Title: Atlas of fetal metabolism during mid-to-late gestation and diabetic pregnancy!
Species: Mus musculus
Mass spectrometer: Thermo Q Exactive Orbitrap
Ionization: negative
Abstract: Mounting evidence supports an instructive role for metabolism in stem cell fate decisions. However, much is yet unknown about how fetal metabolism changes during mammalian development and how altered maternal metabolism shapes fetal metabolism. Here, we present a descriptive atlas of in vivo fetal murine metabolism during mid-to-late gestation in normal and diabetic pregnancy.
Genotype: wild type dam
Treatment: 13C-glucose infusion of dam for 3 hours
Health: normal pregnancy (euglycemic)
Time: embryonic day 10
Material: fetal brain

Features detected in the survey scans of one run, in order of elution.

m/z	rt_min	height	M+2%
171.9990	6.27	2.4e4	-
204.0868	6.27	2.2e4	-
502.2755	6.27	2.1e4	-
206.1022	6.27	2.1e4	-
97.0256	6.27	2.0e4	-
369.0981	6.27	1.8e4	-
304.1009	6.27	1.8e4	-
218.0299	6.27	1.7e4	-
160.0601	6.27	1.7e4	-
178.1076	6.27	1.7e4	-
184.9684	6.27	1.6e4	-
381.2230	6.27	1.3e4	-
263.0766	6.27	1.1e4	-
141.0155	6.32	1.2e5	-
229.0473	6.32	8.8e4	-
73.0281	6.32	7.8e4	-
262.1290	6.32	5.8e4	-
436.1213	6.32	5.0e4	-
137.9853	6.32	4.2e4	-
290.0678	6.32	3.7e4	-
160.0234	6.32	3.6e4	-
225.0372	6.32	3.3e4	-
211.0385	6.32	2.7e4	-
383.2026	6.32	2.5e4	-
205.0706	6.32	2.3e4	-
420.0254	6.32	2.1e4	-
193.0345	6.32	1.8e4	-
167.0118	6.32	1.7e4	-
174.9911	6.32	1.7e4	-
160.9481	6.32	1.6e4	-
166.0605	6.32	1.6e4	-
209.0658	6.32	1.4e4	-
271.0680	6.32	1.2e4	-
127.0499	6.32	1.2e4	-
198.0758	6.32	1.1e4	-
260.1286	6.32	1.1e4	-
164.0374	6.38	2.5e5	-
236.0768	6.38	2.4e5	-
139.0419	6.38	2.4e5	-
299.0726	6.38	9.9e4	-
185.0055	6.38	8.4e4	-
410.1770	6.38	8.3e4	-
401.1226	6.38	6.8e4	-
347.0575	6.38	5.9e4	-
338.0031	6.38	5.3e4	-
428.1032	6.38	4.7e4	-
406.1820	6.38	4.5e4	-
155.9925	6.38	3.7e4	-
224.9983	6.38	3.4e4	-
130.0132	6.38	2.7e4	-
218.0661	6.38	2.6e4	-
175.0237	6.38	2.1e4	-
474.2077	6.38	2.1e4	-
182.9795	6.38	2.0e4	-
158.0447	6.38	1.9e4	-
94.9823	6.38	1.5e4	-
144.1016	6.38	1.5e4	-
356.1191	6.38	1.4e4	-
228.2041	6.38	1.4e4	-
372.1138	6.43	2.2e5	-
362.1020	6.43	1.2e5	-
334.9907	6.43	7.8e4	-
245.1135	6.43	7.6e4	-
203.0916	6.43	7.6e4	-
90.9699	6.43	7.5e4	-
173.9564	6.43	6.6e4	-
113.0230	6.43	5.6e4	-
327.0560	6.43	5.2e4	-
383.1131	6.43	4.4e4	-
195.0738	6.43	3.3e4	-
159.0397	6.43	3.0e4	-
315.0923	6.43	2.8e4	-
74.9924	6.43	2.3e4	-
333.9945	6.43	2.1e4	-
194.9391	6.43	2.1e4	-
361.0064	6.43	2.0e4	-
418.0277	6.43	1.9e4	-
328.9245	6.43	1.6e4	-
94.9760	6.43	1.3e4	-
243.0266	6.43	1.2e4	-
308.9945	6.48	1.6e5	-
102.0546	6.48	1.3e5	-
111.0185	6.48	1.3e5	-
116.9271	6.48	6.7e4	-
122.9662	6.48	6.4e4	-
156.9419	6.48	3.2e4	-
188.9382	6.48	2.9e4	-
140.9642	6.48	2.7e4	-
400.1086	6.48	2.4e4	-
140.9767	6.48	2.1e4	-
224.0556	6.48	2.0e4	-
182.9269	6.48	1.7e4	-
198.0375	6.48	1.1e4	-
190.0134	6.54	8.7e4	-
94.9692	6.54	2.4e4	-
134.9597	6.54	2.3e4	-
386.9716	6.54	2.1e4	-
125.8987	6.54	1.5e4	-
250.9471	6.54	1.3e4	-
270.9455	6.59	6.0e4	-
142.9159	6.59	5.7e4	-
257.8187	6.59	5.5e4	-
272.9434	6.59	5.4e4	-
336.9886	6.59	2.8e4	-
316.0029	6.65	2.9e5	-
318.0009	6.65	2.7e5	-
133.0129	6.65	1.3e5	-
196.0735	6.65	8.9e4	-
258.9818	6.65	6.6e4	-
140.9179	6.65	6.0e4	-
198.0705	6.65	4.0e4	-
303.0575	6.65	3.6e4	-
184.9875	6.65	2.9e4	-
207.0288	6.65	2.4e4	-
130.9559	6.71	3.3e5	-
260.9975	6.71	2.9e5	-
201.0758	6.71	2.8e5	-
262.9954	6.71	2.8e5	-
305.0443	6.71	2.8e5	-
197.0210	6.71	2.7e5	-
149.0442	6.71	2.3e5	-
191.0551	6.71	1.7e5	-
96.9563	6.71	1.5e5	-
103.0023	6.71	1.5e5	-
132.9530	6.71	1.3e5	-
212.9274	6.71	9.5e4	-
182.9907	6.71	7.8e4	-
137.0326	6.71	7.5e4	-
303.0011	6.71	6.7e4	-
378.0967	6.71	6.5e4	-
364.8882	6.71	6.0e4	-
201.8010	6.71	5.1e4	-
98.9529	6.71	4.9e4	-
268.9011	6.71	4.9e4	-
320.0762	6.71	3.8e4	-
329.1237	6.71	2.7e4	-
184.8938	6.71	2.6e4	-
231.0865	6.71	2.5e4	-
138.8740	6.76	3.0e5	-
199.8040	6.76	3.0e5	-
211.0003	6.76	3.0e5	-
411.0817	6.76	3.0e5	-
136.8761	6.76	2.7e5	-
304.0152	6.76	2.1e5	-
232.9239	6.76	1.8e5	-
211.9302	6.76	1.7e5	-
418.1113	6.76	1.6e5	-
205.0367	6.76	1.6e5	-
306.0122	6.76	1.5e5	-
127.0248	6.76	1.5e5	-
336.8978	6.76	1.4e5	-
152.8823	6.76	1.4e5	-
284.0485	6.76	1.3e5	-
287.9110	6.76	1.3e5	-
150.8852	6.76	1.2e5	-
225.0646	6.76	1.2e5	-
406.9014	6.76	1.1e5	-
140.8712	6.76	1.1e5	-
132.8665	6.76	1.0e5	-
390.8849	6.76	9.2e4	-
238.0065	6.76	9.0e4	-
178.0709	6.76	8.8e4	-
363.9707	6.76	8.8e4	-
282.1187	6.76	8.7e4	-
316.9800	6.76	8.3e4	-
220.0573	6.76	7.7e4	-
361.9738	6.76	7.3e4	-
363.0220	6.76	6.4e4	-
406.1279	6.76	6.1e4	-
420.1080	6.76	5.8e4	-
290.0062	6.76	5.3e4	-
135.0339	6.76	5.2e4	-
289.9080	6.76	5.0e4	-
154.8794	6.76	4.8e4	-
250.0496	6.76	4.7e4	-
161.0555	6.76	4.4e4	-
269.0143	6.76	4.1e4	-
187.0907	6.76	4.0e4	-
208.9007	6.76	3.9e4	-
316.9011	6.76	3.9e4	-
222.0644	6.76	2.9e4	-
233.9235	6.76	2.7e4	-
229.0708	6.76	2.5e4	-
212.0554	6.76	2.3e4	-
329.9218	6.82	3.3e5	-
96.9427	6.82	3.0e5	-
144.8683	6.82	3.0e5	-
146.8654	6.82	2.8e5	-
347.1021	6.82	2.3e5	-
193.0123	6.82	2.2e5	-
311.9113	6.82	2.1e5	-
196.0637	6.82	1.8e5	-
258.9204	6.82	1.7e5	-
96.9208	6.82	1.6e5	-
320.0915	6.82	1.6e5	-
276.9310	6.82	1.4e5	-
205.0742	6.82	1.2e5	-
181.0277	6.82	1.0e5	-
148.8624	6.82	9.6e4	-
108.9005	6.82	8.9e4	-
110.8975	6.82	7.9e4	-
163.8390	6.82	7.3e4	-
358.1248	6.82	6.2e4	-
315.9040	6.82	5.8e4	-
204.8245	6.82	5.1e4	-
203.0551	6.82	4.8e4	-
434.8916	6.82	4.7e4	-
346.0708	6.82	4.7e4	-
334.9118	6.82	4.5e4	-
257.9240	6.82	4.4e4	-
356.9144	6.82	4.0e4	-
275.9346	6.82	3.6e4	-
259.9201	6.82	3.1e4	-
178.0532	6.82	2.3e4	-
158.0324	6.82	2.3e4	-
152.0471	6.82	2.1e4	-
174.0395	6.82	2.0e4	-
346.8903	6.87	1.4e5	-
98.9910	6.87	1.4e5	-
572.0787	6.87	8.8e4	-
132.0653	6.87	8.7e4	-
348.8872	6.87	7.5e4	-
134.8822	6.87	6.3e4	-
250.0925	6.87	4.7e4	-
166.0428	6.87	4.3e4	-
191.0661	6.87	3.8e4	-
250.0593	6.87	2.9e4	-
254.9379	6.92	2.2e5	-
234.9302	6.92	1.4e5	-
280.1031	6.92	1.3e5	-
197.9569	6.92	1.0e5	-
286.8794	6.92	6.2e4	-
236.9273	6.92	6.0e4	-
286.1233	6.92	4.9e4	-
144.9686	6.92	4.8e4	-
288.8766	6.92	4.5e4	-
183.0305	6.92	4.3e4	-
96.9827	6.92	4.1e4	-
356.9823	6.92	3.1e4	-
462.9881	6.92	3.0e4	-
216.0297	6.92	2.7e4	-
235.9304	6.92	2.5e4	-
355.9835	6.92	2.5e4	-
255.9378	6.92	2.3e4	-
96.9650	6.98	2.5e5	-
118.0351	6.98	1.7e5	-
142.9715	6.98	1.5e5	-
251.9446	6.98	1.5e5	-
140.9745	6.98	1.3e5	-
96.9641	6.98	1.1e5	-
253.9410	6.98	9.9e4	-
321.0483	6.98	9.2e4	-
326.0641	6.98	8.8e4	-
193.9779	6.98	8.8e4	-
290.0876	6.98	5.8e4	-
199.9528	6.98	5.2e4	-
110.9247	6.98	4.2e4	-
233.9338	6.98	4.1e4	-
248.9786	6.98	3.6e4	-
354.9852	6.98	3.4e4	-
112.9217	6.98	3.0e4	-
176.9601	6.98	2.9e4	-
308.0980	7.03	3.0e5	-
218.9398	7.03	2.9e5	-
74.9388	7.03	2.7e5	-
220.9369	7.03	1.8e5	-
98.9544	7.03	1.6e5	-
98.9922	7.03	1.3e5	-
118.0451	7.03	1.2e5	-
174.9630	7.03	9.0e4	-
100.9696	7.03	8.0e4	-
89.9683	7.03	6.3e4	-
222.9339	7.03	4.9e4	-
118.0439	7.03	4.4e4	-
344.0748	7.03	4.4e4	-
838.0035	7.03	4.2e4	-
118.0317	7.03	3.6e4	-
128.8992	7.03	3.4e4	-
185.0556	7.03	3.2e4	-
258.9772	7.03	2.7e4	-
195.0779	7.08	2.4e5	-
102.0182	7.08	2.2e5	-
98.9397	7.08	2.0e5	-
195.0186	7.08	2.0e5	-
142.0496	7.08	1.7e5	-
74.0233	7.08	1.6e5	-
72.0077	7.08	1.5e5	-
112.9979	7.08	6.7e4	-
376.0654	7.08	6.2e4	-
126.9022	7.08	5.4e4	-
98.9787	7.08	4.7e4	-
134.9420	7.08	4.1e4	-
198.8076	7.08	3.6e4	-
350.0300	7.14	2.9e5	-
549.1734	7.14	2.6e5	-
221.0467	7.14	2.4e5	-
96.9591	7.14	2.3e5	-
201.0701	7.14	2.3e5	-
190.0311	7.14	2.1e5	-
87.0073	7.14	2.1e5	-
168.0234	7.14	2.0e5	-
177.0393	7.14	1.9e5	-
352.0269	7.14	1.8e5	-
229.0821	7.14	1.8e5	-
131.0336	7.14	1.5e5	-
118.0831	7.14	1.5e5	-
139.9831	7.14	1.5e5	-
362.1019	7.14	1.4e5	-
244.0223	7.14	1.3e5	-
118.0370	7.14	1.3e5	-
188.0917	7.14	1.2e5	-
222.0456	7.14	1.1e5	-
360.0862	7.14	1.0e5	-
176.0553	7.14	9.5e4	-
165.8361	7.14	8.8e4	-
146.0445	7.14	8.8e4	-
214.0478	7.14	8.4e4	-
88.0026	7.14	8.3e4	-
229.0476	7.14	8.3e4	-
112.9842	7.14	8.3e4	-
187.0965	7.14	8.1e4	-
96.9745	7.14	8.0e4	-
189.0869	7.14	8.0e4	-
331.0708	7.14	7.9e4	-
105.0179	7.14	7.8e4	-
132.0473	7.14	7.5e4	-
256.0491	7.14	7.2e4	-
147.0398	7.14	6.6e4	-
344.0916	7.14	6.4e4	-
216.0502	7.14	6.1e4	-
179.0338	7.14	6.0e4	-
214.9489	7.14	6.0e4	-
319.0055	7.14	5.7e4	-
171.0762	7.14	5.6e4	-
96.9622	7.14	5.4e4	-
139.0135	7.14	5.1e4	-
158.0809	7.14	5.1e4	-
144.0653	7.14	4.7e4	-
239.0764	7.14	4.2e4	-
90.0174	7.14	3.8e4	-
78.9573	7.14	3.5e4	-
281.0733	7.14	2.8e4	-
108.9361	7.14	2.7e4	-
220.0486	7.19	2.9e5	-
195.0224	7.19	2.7e5	-
220.0390	7.19	2.5e5	-
130.9559	7.19	2.2e5	-
197.0210	7.19	2.1e5	-
189.0758	7.19	2.0e5	-
203.0915	7.19	1.6e5	-
273.1007	7.19	1.6e5	-
260.9796	7.19	1.6e5	-
231.0979	7.19	1.6e5	-
377.0010	7.19	1.3e5	-
327.0859	7.19	1.3e5	-
318.0761	7.19	1.3e5	-
161.0078	7.19	1.2e5	-
347.0742	7.19	1.1e5	-
233.0296	7.19	8.2e4	-
71.0125	7.19	8.2e4	-
132.9529	7.19	7.8e4	-
143.0336	7.19	6.3e4	-
275.0974	7.19	6.2e4	-
226.0476	7.19	5.9e4	-
189.0029	7.19	4.9e4	-
206.0299	7.19	4.8e4	-
190.0382	7.19	4.3e4	-
216.0866	7.19	3.5e4	-
205.0343	7.25	3.2e5	18
181.9649	7.25	3.1e5	-
187.0601	7.25	2.9e5	-
256.0949	7.25	2.6e5	-
155.0085	7.25	2.4e5	-
205.0705	7.25	1.9e5	-
226.0115	7.25	1.8e5	-
335.0944	7.25	1.7e5	-
103.9975	7.25	1.5e5	-
506.1235	7.25	1.3e5	-
164.8347	7.25	1.2e5	-
182.0195	7.25	1.1e5	-
183.9619	7.25	1.0e5	-
144.0050	7.25	9.3e4	-
214.9957	7.25	9.3e4	-
255.0762	7.25	9.0e4	-
168.8350	7.25	9.0e4	-
138.0295	7.25	8.9e4	-
172.8290	7.25	7.5e4	-
228.0083	7.25	6.8e4	-
134.8637	7.25	6.2e4	-
217.0709	7.25	6.0e4	-
417.1784	7.25	5.8e4	-
237.0607	7.25	5.7e4	-
299.1015	7.25	3.6e4	-
440.0360	7.25	3.1e4	-
136.8617	7.25	2.8e4	-
130.0446	7.25	2.6e4	-
343.0808	7.30	3.0e5	-
232.0818	7.30	1.6e5	-
136.8902	7.30	1.4e5	-
201.8010	7.30	1.3e5	-
